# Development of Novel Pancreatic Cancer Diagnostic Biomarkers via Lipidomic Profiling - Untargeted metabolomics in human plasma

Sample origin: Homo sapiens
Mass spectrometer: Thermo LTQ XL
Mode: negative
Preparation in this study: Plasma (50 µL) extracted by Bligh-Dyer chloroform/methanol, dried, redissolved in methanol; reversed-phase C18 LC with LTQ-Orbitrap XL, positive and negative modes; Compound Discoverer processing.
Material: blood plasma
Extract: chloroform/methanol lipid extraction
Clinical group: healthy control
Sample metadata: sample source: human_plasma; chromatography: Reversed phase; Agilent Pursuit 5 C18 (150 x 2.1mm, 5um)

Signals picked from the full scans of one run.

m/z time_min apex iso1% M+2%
187.1 9.55 4.4e4 - -
91.0 9.55 3.5e4 - -
817.6 9.63 3.3e4 - -
843.7 9.65 2.1e4 - -
187.1 9.80 4.6e4 - -
843.7 9.85 4.1e4 - -
293.2 9.93 2.6e4 - -
187.1 9.95 5.2e4 - -
91.0 9.99 3.3e4 - -
181.0 10.08 1.2e5 - -
249.0 10.08 1.1e5 - -
157.0 10.08 4.1e4 - -
159.1 10.08 3.8e4 - -
316.9 10.09 4.0e4 - -
238.9 10.09 2.9e4 - -
113.0 10.17 6.6e5 - -
103.0 10.17 7.9e4 - -
130.0 10.17 7.1e4 - -
175.0 10.17 3.7e4 - -
105.0 10.17 2.6e4 - -
229.2 10.19 3.6e4 - -
831.7 10.32 7.1e4 53 -
163.0 10.40 1.3e4 - -
857.7 10.41 8.9e4 52 -
859.7 10.46 1.4e4 - -
115.1 10.48 1.3e4 - -
111.0 10.55 1.8e4 - -
91.0 10.56 4.5e4 - -
139.0 10.63 1.8e4 - -
243.2 10.63 1.7e4 - -
219.0 10.74 1.8e4 - -
239.1 10.74 1.8e4 - -
666.6 10.87 6.6e4 43 -
692.6 10.88 6.3e4 47 -
656.6 10.88 2.2e4 - -
682.6 10.93 2.6e4 - -
159.1 10.98 3.3e4 - -
243.0 10.98 2.8e4 - -
130.0 11.04 5.8e4 - -
201.1 11.04 3.7e4 - -
